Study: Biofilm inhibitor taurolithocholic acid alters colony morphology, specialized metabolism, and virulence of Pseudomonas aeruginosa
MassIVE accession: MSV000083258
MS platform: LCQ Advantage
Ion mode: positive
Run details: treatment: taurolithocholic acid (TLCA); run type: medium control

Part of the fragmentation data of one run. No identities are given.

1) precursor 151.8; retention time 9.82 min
132.9, 100
106.7, 63
134.8, 58
88.7, 42
134.0, 38
132.2, 21
123.7, 10
152.1, 10
94.8, 8
109.0, 4

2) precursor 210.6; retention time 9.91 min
148.9, 100
166.9, 78
210.6, 47
193.1, 18
128.5, 16
182.8, 16
104.6, 15
156.0, 13
177.7, 11
114.7, 11
164.5, 10
126.9, 10
193.8, 9
191.8, 8
160.6, 7
69.8, 7
123.0, 6
174.9, 2

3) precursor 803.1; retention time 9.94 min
413.0, 100
784.2, 54
788.0, 15
703.1, 8

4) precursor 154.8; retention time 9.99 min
136.6, 100
154.9, 50
80.4, 48
127.0, 40
135.7, 36
96.7, 34
112.8, 25
94.8, 19
122.8, 17

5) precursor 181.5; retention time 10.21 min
148.7, 100
163.0, 97
166.1, 53
164.8, 32
104.7, 30
163.6, 30
122.7, 26
105.8, 16
150.0, 12
167.4, 11
120.6, 10
123.7, 8
154.0, 7
152.6, 7

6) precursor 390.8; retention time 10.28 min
148.9, 100
278.6, 74
166.6, 44
260.3, 20
112.6, 5
259.4, 5
277.8, 3

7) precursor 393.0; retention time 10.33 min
148.9, 100
279.7, 97
278.7, 68
166.7, 54
149.9, 47
280.8, 27
260.5, 24
261.3, 22
167.7, 20
259.2, 12
278.0, 11
168.7, 9
364.4, 7
256.7, 6
113.6, 6
175.5, 6
112.5, 6
262.2, 6
313.8, 5
254.2, 3
393.3, 2
151.1, 2
334.8, 2

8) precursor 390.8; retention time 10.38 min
148.9, 100
278.6, 69
166.6, 50
260.3, 15

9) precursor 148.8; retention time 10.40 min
116.6, 100
148.9, 55
134.4, 47
138.7, 11
104.8, 7
106.8, 6
111.7, 4
129.8, 4
101.7, 3
115.2, 3
72.9, 3

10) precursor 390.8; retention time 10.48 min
148.9, 100
278.6, 82
166.7, 51
260.4, 18
112.3, 5
259.6, 3
277.9, 2

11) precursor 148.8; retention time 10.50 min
116.5, 100
134.5, 78
148.8, 39
120.4, 35
115.6, 10
130.6, 8
89.2, 7
133.0, 7
124.5, 6
114.9, 5
87.5, 5
98.4, 3
102.6, 2
129.4, 2
68.8, 2
138.6, 2

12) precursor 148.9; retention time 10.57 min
116.6, 100
134.5, 66
148.8, 20
130.6, 16
120.7, 13
129.7, 11
132.9, 7
115.5, 5
102.7, 4
101.5, 3

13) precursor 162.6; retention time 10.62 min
148.5, 100
162.8, 82
144.8, 33
130.7, 31
100.4, 28
117.1, 17
118.6, 14
120.9, 11
129.8, 7
104.9, 6
143.7, 6

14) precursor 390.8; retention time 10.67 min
148.9, 100
278.6, 73
166.6, 52
260.4, 21
112.6, 6
259.4, 2

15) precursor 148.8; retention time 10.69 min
116.6, 100
134.5, 51
148.8, 29
115.9, 21
130.7, 16
129.8, 9
72.7, 7
86.7, 4
88.7, 3

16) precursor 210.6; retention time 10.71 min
148.8, 100
166.9, 50
192.9, 47
182.6, 44
128.8, 27
183.5, 26
208.6, 22
154.9, 21
178.6, 17
108.9, 16
163.5, 15
195.5, 14
174.7, 14
193.6, 13
134.5, 13
188.2, 12
122.5, 9
109.8, 8
177.4, 6

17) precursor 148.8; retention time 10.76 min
116.6, 100
134.4, 26
148.9, 24
138.5, 10
130.0, 9
105.6, 3
120.7, 2

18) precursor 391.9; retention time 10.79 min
148.9, 100
278.7, 92
166.7, 62
260.3, 41
112.4, 7
279.7, 6
166.0, 4
256.5, 3
150.0, 3
180.7, 3
364.2, 2

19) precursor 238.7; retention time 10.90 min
162.8, 100
220.7, 22
107.6, 12
224.6, 11
206.8, 10
100.5, 6
193.9, 4
195.1, 4
118.7, 4

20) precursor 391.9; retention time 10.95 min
148.9, 100
278.7, 77
166.7, 50
260.4, 27
279.6, 5
278.0, 4
149.8, 4
112.5, 4
259.0, 3

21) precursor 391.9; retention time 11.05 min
148.9, 100
278.6, 88
166.6, 56
260.2, 25
112.6, 5
148.3, 3
279.8, 3
111.9, 2

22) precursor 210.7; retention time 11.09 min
148.8, 100
192.7, 79
166.8, 56
210.7, 41
168.5, 27
150.3, 16
182.8, 16
174.8, 15
193.9, 14
195.2, 11
126.6, 10
94.2, 10
166.0, 8
161.0, 7
108.9, 6
181.7, 6
184.1, 5
164.7, 5
197.0, 4
140.8, 4

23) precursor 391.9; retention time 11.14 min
148.9, 100
278.6, 85
166.7, 51
260.4, 28
112.6, 4
149.9, 2
180.7, 2
258.5, 2

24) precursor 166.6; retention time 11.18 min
134.5, 100
148.7, 96
152.6, 90
166.7, 60
119.7, 58
104.6, 32
133.8, 26
149.6, 23
124.8, 17
138.7, 15
151.3, 14
128.5, 12
112.7, 9
110.8, 7
132.6, 6

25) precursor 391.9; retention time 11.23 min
148.9, 100
278.7, 86
166.7, 49
260.3, 38
112.5, 3
277.7, 3
279.7, 2
180.8, 2

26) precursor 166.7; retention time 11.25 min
148.8, 100
152.4, 74
166.8, 50
134.6, 48
119.8, 39
104.7, 33
121.0, 28
138.7, 22
74.6, 10
130.1, 10
122.8, 9
149.7, 7
110.9, 7
148.0, 6
137.7, 6

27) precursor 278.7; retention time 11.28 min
204.4, 100
148.8, 37
278.4, 32
276.8, 31
263.5, 20
264.6, 12
260.9, 7
218.6, 7
268.6, 6
193.4, 6
232.7, 5
266.6, 3

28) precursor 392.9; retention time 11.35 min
279.6, 100
148.9, 93
149.8, 63
166.8, 53
278.6, 43
261.4, 34
167.7, 24
260.2, 11
393.1, 10
280.8, 9
369.9, 8
150.9, 6
354.2, 6
166.1, 5
283.2, 4
258.5, 4
113.7, 3
112.9, 2

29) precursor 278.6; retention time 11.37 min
204.5, 100
148.9, 53
250.9, 39
166.6, 33
268.4, 32
264.1, 29
224.6, 28
261.0, 24
259.8, 19
148.2, 14
234.2, 13
200.8, 12
261.7, 11
156.8, 9
217.6, 8

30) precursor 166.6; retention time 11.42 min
119.9, 100
152.3, 97
148.8, 89
104.8, 72
138.8, 51
122.5, 41
134.7, 37
133.7, 28
166.7, 19
131.5, 17
151.5, 11
123.8, 9
140.6, 6
120.8, 6
150.6, 4

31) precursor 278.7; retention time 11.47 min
204.6, 100
166.9, 27
263.5, 23
148.7, 22
261.8, 14
222.5, 11
267.7, 6
144.5, 5
216.4, 5
236.7, 5
96.6, 4
201.7, 4
260.6, 4
247.1, 3
249.6, 3
279.1, 3
209.7, 3

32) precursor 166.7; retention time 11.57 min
119.9, 100
148.8, 91
166.9, 65
152.4, 60
104.5, 41
134.7, 40
92.6, 14
147.8, 11
149.5, 10
131.0, 10
110.7, 9
139.8, 8
132.5, 7
133.4, 7
138.6, 6
120.8, 5

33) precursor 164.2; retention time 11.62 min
133.6, 100
149.5, 57
148.6, 36
132.6, 35
131.6, 27
163.9, 27
121.7, 25
150.4, 21
117.6, 14
105.7, 13
120.8, 11
104.9, 8
146.6, 8
106.5, 5
136.9, 5
153.6, 4
119.5, 3

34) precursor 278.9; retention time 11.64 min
204.4, 100
148.9, 90
166.4, 31
222.8, 13
205.1, 11
250.5, 10
267.3, 7
264.6, 6
268.3, 5
232.6, 5
135.1, 5
199.1, 3

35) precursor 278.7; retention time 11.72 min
204.4, 100
148.8, 78
166.7, 20
203.4, 17
241.4, 12
216.8, 7
232.9, 5
252.3, 4
238.2, 4
246.6, 4
222.6, 3
264.7, 3

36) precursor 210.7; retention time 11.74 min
148.8, 100
182.9, 42
166.7, 29
192.8, 28
210.9, 26
178.7, 17
149.7, 17
196.3, 10
167.6, 10
140.1, 9
84.6, 9
83.6, 5
120.9, 5
164.7, 5
165.4, 5
154.0, 4
122.8, 4
168.8, 3
152.7, 3
193.9, 2

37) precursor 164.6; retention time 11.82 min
149.9, 100
131.4, 73
132.5, 65
150.6, 52
133.5, 45
145.9, 37
104.9, 27
120.6, 23
122.7, 22
119.6, 14
146.8, 13
134.6, 10
89.7, 5

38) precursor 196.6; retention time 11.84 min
163.6, 100
181.3, 35
196.8, 14
168.8, 12
69.8, 8
179.8, 7
182.5, 7
71.6, 6
164.9, 6
98.9, 3
179.1, 3

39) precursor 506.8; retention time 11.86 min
488.0, 100
282.5, 81
443.1, 75
489.1, 47
404.5, 43
463.8, 33
394.8, 24
370.1, 21
474.1, 19
264.7, 15
469.8, 6
448.6, 4

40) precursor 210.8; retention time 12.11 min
148.9, 100
192.8, 68
182.8, 49
210.6, 49
166.7, 39
174.9, 13
149.9, 12
196.7, 11
208.7, 10
148.1, 9
154.6, 9
150.8, 5
140.7, 5
164.3, 4
118.7, 4
179.5, 4
138.6, 4
168.4, 4
127.9, 4
191.6, 2

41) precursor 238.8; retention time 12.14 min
162.7, 100
150.5, 13
132.2, 11
180.6, 10
203.0, 10
220.2, 9
170.7, 8
239.0, 7
182.9, 6
192.7, 5
208.7, 3

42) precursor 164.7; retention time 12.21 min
149.6, 100
132.6, 98
129.2, 49
150.5, 31
107.7, 30
145.8, 26
146.6, 23
133.5, 22
164.9, 19
118.7, 16
117.4, 14
128.6, 13
136.8, 10
104.8, 10
105.6, 8

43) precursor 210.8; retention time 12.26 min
149.0, 100
211.0, 96
182.9, 51
166.8, 47
69.7, 40
192.7, 38
175.0, 21
138.3, 10
191.7, 10
164.8, 10
182.2, 9
110.8, 6
154.8, 6
194.2, 5
150.0, 5
127.1, 4
178.8, 4
85.2, 3
150.9, 3
136.9, 2

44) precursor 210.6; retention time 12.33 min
182.8, 100
211.0, 93
166.7, 56
148.9, 54
191.8, 25
85.8, 15
96.7, 14
177.7, 14
192.6, 13
198.6, 12
208.7, 7
126.7, 6
196.5, 5
69.2, 5
104.4, 4
155.0, 4

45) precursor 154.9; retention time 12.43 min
126.8, 100
122.4, 97
112.7, 45
155.1, 42
136.6, 30
80.8, 26
94.8, 23
84.8, 15
108.9, 9
125.6, 9
94.1, 7
110.8, 5

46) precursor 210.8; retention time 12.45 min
210.9, 100
166.8, 63
182.9, 56
148.9, 53
192.7, 30
196.6, 12
193.9, 12
104.5, 8
177.6, 6
136.2, 5
131.5, 5
178.7, 5
149.5, 4
154.8, 4
83.5, 4
150.6, 4
122.5, 3
184.8, 2
174.8, 2
146.5, 1

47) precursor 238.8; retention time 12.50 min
162.8, 100
220.7, 43
238.8, 24
206.6, 21
188.8, 11
210.9, 7
158.0, 7
104.8, 4
194.9, 4
168.3, 4
128.8, 4

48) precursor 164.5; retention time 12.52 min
149.6, 100
133.6, 91
132.5, 48
94.8, 44
150.6, 41
131.7, 28
106.7, 21
105.7, 8
120.7, 8
135.9, 7
103.4, 7
146.9, 7
121.8, 4
136.8, 3

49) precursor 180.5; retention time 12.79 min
162.8, 100
148.7, 27
147.9, 16
152.8, 16
180.6, 14
154.6, 8
165.8, 8
108.7, 7
161.9, 6
106.9, 6
138.7, 6
163.8, 5
125.2, 5
134.8, 4

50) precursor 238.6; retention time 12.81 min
162.8, 100
173.9, 30
190.4, 25
220.9, 23
210.0, 16
192.7, 10
179.1, 8
223.0, 8
177.9, 7
142.5, 6
118.6, 5
183.4, 4
219.7, 4
206.6, 3

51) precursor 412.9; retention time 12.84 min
413.0, 100
300.5, 5
376.1, 4
398.6, 3
376.8, 2
170.6, 2
301.5, 2
244.1, 1
306.6, 1
